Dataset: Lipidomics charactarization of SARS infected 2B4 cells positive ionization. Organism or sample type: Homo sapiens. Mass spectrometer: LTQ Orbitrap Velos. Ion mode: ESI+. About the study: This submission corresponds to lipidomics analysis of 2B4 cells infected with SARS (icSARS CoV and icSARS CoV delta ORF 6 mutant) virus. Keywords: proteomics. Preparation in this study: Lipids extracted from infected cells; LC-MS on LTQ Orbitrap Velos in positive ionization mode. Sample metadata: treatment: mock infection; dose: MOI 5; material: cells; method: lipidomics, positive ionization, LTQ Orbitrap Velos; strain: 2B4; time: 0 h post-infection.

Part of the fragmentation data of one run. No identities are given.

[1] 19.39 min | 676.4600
643.551 5
528.306 5
482.973 5
417.174 4
408.749 4
324.181 7
323.181 6
216.076 4
184.072 100
167.993 4
133.065 4
120.088 13
119.084 63
96.954 4

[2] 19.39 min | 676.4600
659.414 89
658.320 13
641.451 28
604.120 6
603.321 100
602.264 35
585.395 11
584.491 3
564.260 8
547.301 52
546.302 34
545.311 7
529.343 4
184.081 6

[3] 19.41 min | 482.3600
465.363 7
464.329 6
463.361 1
423.271 2
422.275 1
405.262 1
241.018 2
240.036 4
184.023 4
180.953 3
105.046 1
104.076 100

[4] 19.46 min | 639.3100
639.307 9
583.357 25
583.245 100
582.242 62
527.297 15
527.182 46
526.180 43
525.176 9
395.089 9
394.087 14
393.083 11
337.021 8
259.167 8
219.173 87

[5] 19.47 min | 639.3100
583.995 4
583.244 86
582.340 100
581.398 13
527.283 7
526.227 3
219.131 1

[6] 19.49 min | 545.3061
529.023 4
528.354 82
527.307 100
517.316 4
509.279 2
489.227 34
485.325 9
471.293 7
433.160 4
323.231 5
309.076 3
253.110 2
235.089 3
183.077 2

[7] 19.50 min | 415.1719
397.239 17
309.083 49
295.070 27
277.068 7
267.171 7
249.089 35
231.079 20
219.055 28
213.043 8
201.040 20
159.042 26
126.991 8
119.053 100
107.018 23

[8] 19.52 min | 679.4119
662.486 100
661.425 52
401.240 26

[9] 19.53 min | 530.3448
389.299 16
367.199 10
265.178 100
209.115 7
191.105 53
165.117 11
164.114 31
163.110 41
161.095 17
151.014 7
149.058 8
135.079 51
131.106 7
103.038 11

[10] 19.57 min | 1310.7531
1310.751 100
1294.113 2
1292.922 4
1291.033 2
1275.467 4
1264.777 2
1253.565 2
1210.705 2
1159.943 2
1098.453 2
1087.369 3
965.871 2
914.687 2
741.472 3

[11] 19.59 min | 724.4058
707.455 34
706.483 32
689.514 6
688.436 5
681.562 5
668.484 4
664.351 6
637.270 6
626.492 6
583.444 5
573.527 3
539.522 4
364.232 100
361.263 25

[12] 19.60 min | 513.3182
513.325 57
496.334 43
495.350 98
494.350 50
477.305 17
469.275 24
467.298 17
457.244 61
421.256 17
415.230 17
341.126 56
265.130 50
209.053 100
191.023 23

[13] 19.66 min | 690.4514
682.452 3
681.622 37
673.392 25
672.380 15
659.673 2
655.496 9
617.310 100
599.361 19
569.544 2
561.270 77
549.489 3
543.387 9
505.328 6
184.024 5

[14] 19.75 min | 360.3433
343.355 1
342.256 21
324.238 1
312.299 2
304.267 100
298.265 36
286.297 1
271.984 2
271.053 1
270.075 2
256.220 1
255.185 6
227.204 2
122.031 3

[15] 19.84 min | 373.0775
355.264 1
355.238 1
327.227 100
317.170 2
303.227 41
299.162 2
291.226 1
291.190 1
287.005 1
245.149 2
233.149 4
221.149 14
145.099 1

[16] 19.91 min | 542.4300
525.350 10
524.385 8
523.498 5
486.310 3
367.142 3
360.210 45
359.191 100
358.194 49
283.122 18
282.134 46
281.129 38
197.087 4
196.071 16
195.077 23

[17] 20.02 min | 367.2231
350.320 3
349.211 20
339.199 16
335.256 2
331.289 2
325.146 5
321.285 2
312.125 2
311.115 100
297.068 5
283.140 2
269.149 1
255.044 19
247.111 1

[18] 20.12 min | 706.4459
689.496 31
688.604 32
676.244 5
671.524 11
646.408 5
633.418 16
615.429 9
580.421 6
577.269 100
565.462 5
559.319 7
521.320 15
185.039 5
184.021 92

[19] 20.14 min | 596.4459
579.342 11
578.348 11
566.406 3
540.402 3
527.135 5
453.180 3
414.233 47
338.173 6
337.164 100
304.220 3
293.139 4
281.099 18
237.076 8
140.957 3

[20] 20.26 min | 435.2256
417.207 14
399.198 2
389.181 1
379.723 4
379.118 100
361.114 25
343.092 1
323.072 18
305.059 5
193.075 2

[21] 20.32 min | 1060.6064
1044.380 2
1043.551 21
1042.599 6
1025.667 4
833.470 100
819.428 90
793.422 3
777.389 8
549.367 24
535.375 26
493.266 6
327.142 3
265.140 7
251.157 7

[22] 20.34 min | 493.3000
476.301 5
475.304 4
437.236 100
436.226 31
435.263 3
423.274 1
419.225 4
418.256 2
381.143 5
380.156 4
325.133 4
324.193 5
209.073 2
184.023 37

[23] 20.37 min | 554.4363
554.436 100
537.378 7
536.487 17
510.397 4
506.437 3
498.345 1
413.250 12
372.210 46
356.256 1
354.215 3
324.262 2
295.138 47
270.226 2
267.118 3

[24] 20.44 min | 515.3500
498.322 14
497.450 7
479.377 2
459.284 3
456.296 2
454.366 1
445.322 2
444.341 4
443.417 1
442.283 100
441.304 27
386.181 4
385.157 2
315.186 2

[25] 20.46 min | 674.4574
657.991 8
657.303 100
656.212 73
644.455 10
639.422 35
638.608 10
618.388 11
601.349 71
600.675 20
583.427 20
545.229 65
489.334 8
475.259 17
184.002 22

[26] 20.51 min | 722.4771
705.480 49
704.501 8
687.318 2
686.470 2
662.470 14
579.359 2
364.328 4
359.220 2
335.223 6
309.170 4
291.206 8
221.053 4
184.018 2
177.031 100

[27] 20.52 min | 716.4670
716.469 7
569.306 3
513.242 4
471.242 3
457.182 10
415.171 7
365.193 14
309.131 27
285.269 3
284.265 4
283.262 4
184.072 100
133.085 6
133.062 3

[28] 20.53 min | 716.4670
699.489 18
698.535 12
681.455 5
643.246 13
625.469 5
587.999 3
587.304 100
586.285 6
575.477 6
569.325 14
531.257 30
475.243 3
365.240 2
184.027 7

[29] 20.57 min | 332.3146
315.288 4
314.252 70
313.282 7
296.210 5
284.237 75
276.199 3
271.254 5
270.260 12
240.212 22
122.014 100
86.115 4

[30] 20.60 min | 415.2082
398.265 5
397.263 12
369.260 3
359.172 5
327.048 6
295.070 27
279.114 4
277.076 8
247.125 3
151.040 2
133.016 6
126.975 7
119.052 100
91.041 3
